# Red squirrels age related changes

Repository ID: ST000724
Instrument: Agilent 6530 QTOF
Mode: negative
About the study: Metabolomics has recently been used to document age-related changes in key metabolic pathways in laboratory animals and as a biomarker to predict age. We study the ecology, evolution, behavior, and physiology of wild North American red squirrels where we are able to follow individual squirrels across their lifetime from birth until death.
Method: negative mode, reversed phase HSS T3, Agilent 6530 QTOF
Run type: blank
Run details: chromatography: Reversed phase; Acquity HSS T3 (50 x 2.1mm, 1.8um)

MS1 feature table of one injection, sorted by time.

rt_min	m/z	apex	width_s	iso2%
6.41	241.119	3.0e3	7	-
6.42	248.960	1.3e3	12	-
6.44	430.985	1.3e3	5	-
6.45	432.980	1.8e3	6	-
6.49	397.106	2.9e3	6	42
6.49	576.276	1.7e3	5	-
6.50	429.117	1.8e3	6	-
6.50	566.248	1.6e3	4	-
6.52	199.058	1.7e3	7	-
6.53	653.279	1.4e3	4	45
6.54	663.309	1.7e3	4	-
6.62	252.045	5.9e3	5	-
6.62	257.819	2.1e3	112	-
6.62	254.059	1.5e3	4	-
6.67	724.317	2.6e3	4	44
6.67	734.347	2.6e3	4	-
6.69	823.370	1.6e3	6	-
6.69	256.955	1.4e3	10	-
6.71	791.360	3.9e3	7	41
6.71	164.836	1.8e3	12	-
6.72	162.839	4.5e3	14	-
6.72	403.093	1.7e3	5	-
6.72	471.008	1.3e3	5	-
6.73	283.132	4.5e3	7	-
6.73	381.111	4.5e3	6	38
6.73	762.320	3.4e3	4	15
6.73	239.144	1.5e3	6	-
6.75	413.122	3.1e3	6	-
6.77	243.171	6.6e3	5	-
6.78	226.018	6.6e3	7	-
6.81	283.083	5.4e3	7	-
6.82	241.119	3.8e3	6	-
6.87	131.071	2.3e3	7	-
6.88	729.389	3.0e3	4	-
6.93	164.928	2.0e3	174	-
6.97	172.098	2.2e3	6	-
6.98	174.055	2.8e3	10	-
7.08	207.013	5.7e3	6	-
7.12	526.779	1.3e3	5	-
7.14	207.017	2.5e3	2	-
7.16	256.958	1.4e3	13	-
7.18	174.956	6.1e3	183	-
7.18	243.135	1.6e3	5	-
7.19	207.046	1.5e3	3	-
7.20	164.930	1.3e3	7	-
7.23	233.041	2.5e3	5	-
7.23	211.061	3.2e3	5	-
7.27	232.995	5.4e3	6	-
7.33	180.973	1.9e3	176	-
7.33	172.097	4.7e3	5	-
7.38	217.017	8.1e3	7	-
7.47	242.995	3.0e3	14	-
7.47	749.360	1.9e3	5	-
7.48	363.139	1.4e3	5	-
7.49	363.133	1.4e3	7	-
7.49	242.944	1.3e3	42	-
7.50	256.967	7.3e3	5	98
7.53	282.990	2.2e3	5	-
7.53	280.994	2.2e3	6	-
7.54	413.122	5.6e3	5	-
7.54	403.093	2.2e3	6	-
7.55	195.066	2.5e3	5	-
7.55	435.101	1.3e3	5	-
7.56	262.024	1.8e3	5	-
7.57	162.839	4.5e3	15	-
7.57	272.054	2.9e3	6	-
7.63	151.040	5.2e3	7	-
7.64	237.077	2.0e3	4	-
7.66	165.032	7.0e3	7	-
7.66	233.020	1.5e3	6	-
7.68	275.104	1.4e3	6	-
7.68	242.994	1.3e3	9	-
7.72	229.017	3.9e3	8	-
7.73	217.019	1.5e3	7	-
7.76	205.840	2.2e3	43	-
7.78	242.944	1.3e3	49	-
7.79	144.045	3.5e3	5	-
7.81	145.043	9.0e3	5	-
7.85	583.273	4.0e3	5	-
7.88	206.082	3.2e3	6	-
7.88	186.113	2.1e3	5	-
7.88	666.356	1.5e3	5	-
7.96	217.020	1.7e3	9	-
7.98	383.192	1.4e3	5	-
8.06	377.135	1.4e3	5	-
8.08	196.025	4.1e3	6	-
8.09	277.155	7.2e3	5	-
8.10	245.093	3.1e3	5	-
8.11	345.151	2.2e3	5	-
8.13	445.155	1.7e3	6	-
8.15	102.957	1.6e3	112	-
8.15	190.927	1.4e3	160	-
8.16	283.029	2.3e3	11	-
8.17	167.034	1.6e3	7	-
8.21	164.835	1.5e3	9	-
8.24	255.135	1.6e3	5	-
8.24	256.955	1.4e3	9	-
8.25	178.977	2.5e3	180	-
8.28	372.112	2.1e3	3	-
8.33	222.001	2.9e3	15	-
8.36	245.048	2.3e3	7	-
8.38	261.888	1.7e3	7	-
8.38	262.896	1.4e3	8	-
8.39	201.111	2.2e3	4	-
8.40	205.011	5.6e3	11	-
8.40	202.108	2.0e3	10	-
8.40	226.920	1.6e3	8	-
8.41	194.983	4.5e3	14	35
8.41	443.128	1.6e3	4	-
8.43	558.764	2.6e3	4	-
8.43	576.753	2.7e3	5	-
8.43	577.753	1.7e3	5	-
8.45	173.081	7.3e3	5	-
8.47	245.025	2.6e3	4	-
8.48	350.151	1.6e3	4	-
8.48	229.017	2.4e3	9	-
8.53	257.819	1.7e3	8	-
8.53	207.836	1.6e3	6	-
8.53	205.839	1.4e3	8	-
8.54	255.822	1.9e3	10	-
8.55	242.943	1.4e3	14	-
8.56	245.017	2.1e3	3	-
8.56	161.046	1.4e3	23	-
8.57	171.066	1.6e3	8	-
8.58	174.056	7.0e3	4	-
8.58	130.067	2.6e3	5	-
8.58	242.043	1.6e3	4	-
8.58	175.056	1.3e3	7	-
8.61	471.074	2.1e3	2	-
8.61	479.114	1.5e3	10	-
8.62	771.217	2.1e3	4	-
8.62	415.127	1.7e3	10	-
8.62	565.987	1.4e3	9	72
8.63	817.144	5.5e3	7	-
8.63	435.165	1.8e3	7	-
8.64	509.971	4.1e3	6	18
8.65	239.144	8.2e3	6	-
8.65	693.621	5.1e3	4	-
8.65	283.134	2.9e3	6	-
8.65	443.108	2.1e3	7	-
8.65	729.232	1.7e3	6	-
8.65	694.522	1.5e3	4	-
8.65	755.244	1.4e3	6	-
8.65	894.312	1.4e3	6	-
8.66	391.140	4.5e3	6	-
8.66	221.133	2.6e3	6	-
8.66	473.006	2.3e3	11	24
8.66	408.130	2.3e3	6	-
8.66	779.249	1.7e3	8	-
8.67	818.140	8.2e3	7	24
8.67	143.086	4.0e3	6	-
8.67	445.062	1.5e3	6	-
8.68	775.226	3.3e3	7	20
8.68	508.977	2.9e3	6	-
8.68	441.124	1.8e3	9	-
8.69	783.189	1.5e3	5	-
8.69	491.062	1.3e3	9	30
8.70	414.126	8.7e3	9	-
8.70	475.092	4.7e3	9	-
8.70	782.228	2.1e3	4	-
8.70	465.066	1.3e3	6	-
8.71	783.175	1.5e3	8	-
8.72	481.109	4.8e3	5	-
8.72	471.008	3.2e3	11	-
8.73	471.076	2.4e3	5	-
8.74	294.055	6.8e3	4	-
8.74	157.086	1.4e3	7	-
8.77	204.066	3.0e3	5	-
8.78	427.217	1.5e3	4	-
8.78	161.045	1.4e3	34	-
8.83	255.822	2.0e3	17	-
8.83	185.082	1.3e3	5	-
8.86	205.839	2.4e3	17	-
8.88	217.107	2.6e3	7	-
8.88	143.071	1.3e3	9	-
8.89	275.103	1.4e3	5	-
8.90	236.092	3.9e3	5	-
8.90	242.945	1.3e3	13	-
8.93	325.095	1.3e3	8	-
8.95	223.006	1.5e3	9	-
8.96	303.008	1.4e3	8	-
8.98	313.036	3.4e3	7	-
9.06	429.159	3.9e3	8	-
9.07	405.109	7.2e3	5	33
9.07	717.288	7.2e3	4	14
9.07	473.024	2.5e3	4	59
9.07	473.092	2.1e3	5	41
9.08	483.124	3.3e3	6	-
9.08	477.107	2.2e3	5	-
9.09	381.078	2.6e3	9	-
9.11	907.448	1.6e3	7	-
9.17	241.982	1.4e3	7	-
9.22	371.107	2.4e3	4	-
9.23	259.027	1.5e3	11	-
9.24	242.951	1.4e3	3	-
9.25	439.161	2.5e3	5	-
9.29	363.180	1.4e3	5	-
9.31	741.379	7.3e3	5	12
9.31	164.835	1.6e3	7	-
9.32	777.827	6.6e3	4	-
9.32	788.819	1.7e3	5	-
9.37	495.224	1.5e3	5	-
9.39	213.022	6.5e3	17	-
9.39	381.078	1.6e3	8	-
9.41	710.389	3.5e3	4	-
9.46	459.151	1.3e3	5	-
9.49	471.244	1.4e3	5	-
9.50	197.081	6.8e3	5	-
9.50	959.495	3.6e3	4	18
9.53	140.986	3.3e3	610	-
9.54	295.028	9.0e3	7	8
9.56	345.135	1.9e3	6	-
9.57	205.839	2.5e3	61	-
9.57	265.085	1.5e3	9	-
9.61	192.066	1.3e3	5	-
9.62	742.305	1.5e3	6	-
9.63	731.317	7.5e3	4	-
9.64	174.056	1.6e3	5	-
9.65	130.068	2.1e3	6	-
9.68	243.033	5.6e3	14	-
9.70	207.837	2.4e3	60	-
9.73	918.449	1.6e3	5	-
9.73	242.945	1.5e3	40	-
9.74	381.076	4.7e3	10	-
9.74	257.819	2.3e3	61	-
9.76	871.862	5.5e3	5	-
9.77	189.113	1.6e3	5	-
9.80	155.071	2.2e3	10	-
9.84	379.161	2.6e3	6	-
9.88	295.029	1.7e3	7	-
9.95	215.027	1.3e3	10	-
10.09	211.098	2.2e3	5	-
10.09	345.056	1.4e3	5	-
10.09	323.075	5.4e3	4	-
10.09	313.046	2.8e3	4	-
10.09	277.069	1.9e3	5	-
10.10	164.836	1.5e3	27	-
10.11	160.842	5.2e3	11	-
10.11	162.839	4.5e3	26	-
10.11	161.031	2.2e3	4	-
10.14	615.308	7.7e3	5	-
10.14	633.295	6.7e3	5	-
10.14	638.312	1.4e3	5	-
10.14	622.522	1.3e3	5	-
10.15	651.282	1.9e3	6	-
10.16	256.955	2.0e3	6	-
10.19	189.113	2.6e3	5	-
10.30	938.430	1.5e3	7	-
10.32	902.453	5.7e3	7	19
10.32	145.086	2.5e3	5	-
10.39	962.434	5.4e3	5	24
10.39	469.723	1.3e3	5	-
10.51	612.747	1.3e3	5	-
10.56	207.931	1.4e3	115	-
10.57	210.041	1.8e3	7	-
10.58	425.146	2.1e3	5	-
10.59	295.062	1.3e3	7	-
10.59	269.150	3.8e3	6	-
10.59	519.151	1.8e3	4	-
10.59	256.059	1.5e3	5	-
10.60	188.071	3.4e3	5	-
10.65	242.945	1.5e3	30	-
10.69	338.090	1.6e3	5	-
10.80	317.115	3.9e3	5	-
10.82	774.823	5.1e3	5	-
10.83	487.306	1.5e3	7	45
10.87	242.944	1.8e3	18	-
10.88	781.358	1.5e3	4	-
10.91	259.027	2.7e3	14	-
10.94	904.392	3.8e3	4	20
10.94	209.079	3.4e3	5	-
11.00	411.129	2.4e3	23	-
11.05	552.247	1.6e3	6	-
11.11	389.091	2.2e3	9	-
11.14	485.167	5.8e3	5	-
11.15	242.946	1.6e3	5	-
11.16	599.252	1.7e3	7	-
11.22	203.128	1.6e3	8	-
11.24	317.115	4.4e3	5	-
11.24	273.125	1.3e3	6	-
11.26	393.155	1.3e3	7	-
11.27	194.046	2.4e3	5	-
11.28	171.102	4.1e3	7	-
11.30	221.946	1.6e3	79	-
11.34	242.946	1.4e3	15	-
11.39	383.154	3.3e3	10	-
11.49	317.114	2.0e3	4	-
11.50	484.126	1.9e3	5	-
11.54	242.944	1.6e3	11	-
11.59	190.928	2.0e3	179	-
11.60	134.866	1.9e3	127	-
11.72	331.130	4.5e3	5	-
11.74	221.946	1.5e3	27	-
11.75	803.395	1.8e3	5	-
11.77	199.097	1.3e3	11	-
11.85	242.946	1.4e3	25	-
11.89	227.038	3.2e3	19	-
11.90	345.155	3.4e3	6	-
11.91	227.087	2.8e3	7	-
11.92	405.176	5.2e3	5	-
11.95	243.123	1.7e3	5	-
11.97	544.254	1.9e3	5	-
11.97	545.251	1.3e3	5	-
11.99	209.081	2.0e3	5	-
12.00	255.113	6.7e3	5	-
12.04	359.127	1.5e3	5	-
12.05	207.930	1.5e3	30	-
12.06	439.161	3.1e3	5	-
12.07	242.942	1.4e3	3	-
12.07	219.846	1.4e3	3	-
12.09	962.467	2.3e3	5	-
12.10	347.151	4.3e3	5	-
12.13	178.977	2.8e3	400	-
12.15	657.276	1.4e3	5	-
12.15	331.130	4.1e3	6	-
12.16	718.752	1.3e3	3	-
12.17	707.763	3.8e3	5	-
12.20	617.738	1.9e3	5	-
12.21	413.164	1.8e3	13	-
12.21	242.946	1.5e3	20	-
12.24	421.062	1.8e3	15	-
12.25	387.185	1.5e3	11	-
12.30	399.119	1.8e3	7	-
12.31	199.097	2.2e3	5	-
12.31	221.843	1.3e3	58	-
12.32	299.104	2.9e3	5	-
12.33	697.265	1.5e3	5	-
12.39	357.111	1.5e3	5	-
12.39	584.260	1.5e3	8	-
12.41	517.206	1.5e3	4	-
12.42	583.257	3.8e3	7	-
12.45	171.102	1.7e3	6	-
12.50	209.834	1.3e3	117	-
12.50	360.102	3.3e3	5	-
12.52	352.085	4.4e3	12	-
12.60	242.945	1.7e3	17	-
12.66	239.092	2.7e3	6	-
12.71	221.946	2.0e3	55	-
12.73	245.081	2.3e3	6	-
12.75	248.961	1.4e3	19	-
12.76	134.867	1.8e3	73	-
12.76	130.949	1.4e3	20	-
12.77	751.756	1.3e3	29	-
12.78	247.082	1.4e3	21	-
12.80	220.941	1.3e3	26	-
12.83	207.931	1.5e3	49	-
12.83	267.848	1.4e3	30	-
12.85	219.846	1.9e3	49	-
12.85	256.955	1.6e3	16	-
12.86	962.447	4.8e3	5	19
12.86	751.254	1.6e3	34	-
12.98	283.119	1.7e3	5	-
13.00	727.844	2.9e3	4	-
13.00	451.141	2.6e3	11	17
13.00	173.118	2.0e3	6	-
13.00	385.157	2.9e3	12	-
13.00	207.051	1.5e3	9	-
13.01	397.177	1.6e3	6	-
13.01	407.206	1.6e3	4	-
13.05	269.104	2.0e3	11	-
13.12	967.004	1.9e3	834	-
13.12	183.102	1.6e3	7	-
13.15	331.153	1.8e3	4	-
13.16	201.113	5.4e3	5	-
13.16	445.207	1.5e3	6	-
13.18	313.118	2.3e3	4	-
13.19	283.118	4.6e3	5	-
13.20	508.277	3.9e3	5	-
13.21	589.305	1.6e3	5	-
13.22	257.079	9.1e3	6	-
13.23	289.106	3.6e3	5	-
13.23	325.067	1.6e3	5	-
13.23	471.201	1.6e3	4	-
13.24	177.128	8.6e3	5	-
13.24	357.095	1.6e3	4	-
13.25	130.947	1.6e3	5	-
13.27	530.164	1.8e3	5	-
13.28	200.129	4.6e3	5	-
13.28	227.090	1.4e3	5	-
13.31	591.317	1.3e3	6	-
13.33	189.092	1.4e3	5	-
13.34	213.113	5.5e3	5	-
13.35	130.947	1.9e3	3	-
13.39	161.045	1.4e3	109	-
13.41	242.945	1.7e3	73	-
13.42	437.055	3.9e3	17	-
13.44	190.939	2.3e3	7	-
13.44	666.804	2.0e3	5	-
13.45	385.169	2.6e3	14	-
13.45	130.948	1.9e3	14	-
13.45	188.951	2.2e3	7	-
13.48	207.934	1.5e3	12	-
13.49	413.200	1.6e3	10	-
13.50	207.931	1.4e3	22	-
13.52	223.098	2.0e3	8	-
13.52	247.082	1.4e3	48	-
13.53	593.334	1.4e3	6	-
13.60	405.192	6.6e3	5	-
13.60	313.120	1.6e3	5	-
13.60	422.182	1.6e3	6	-
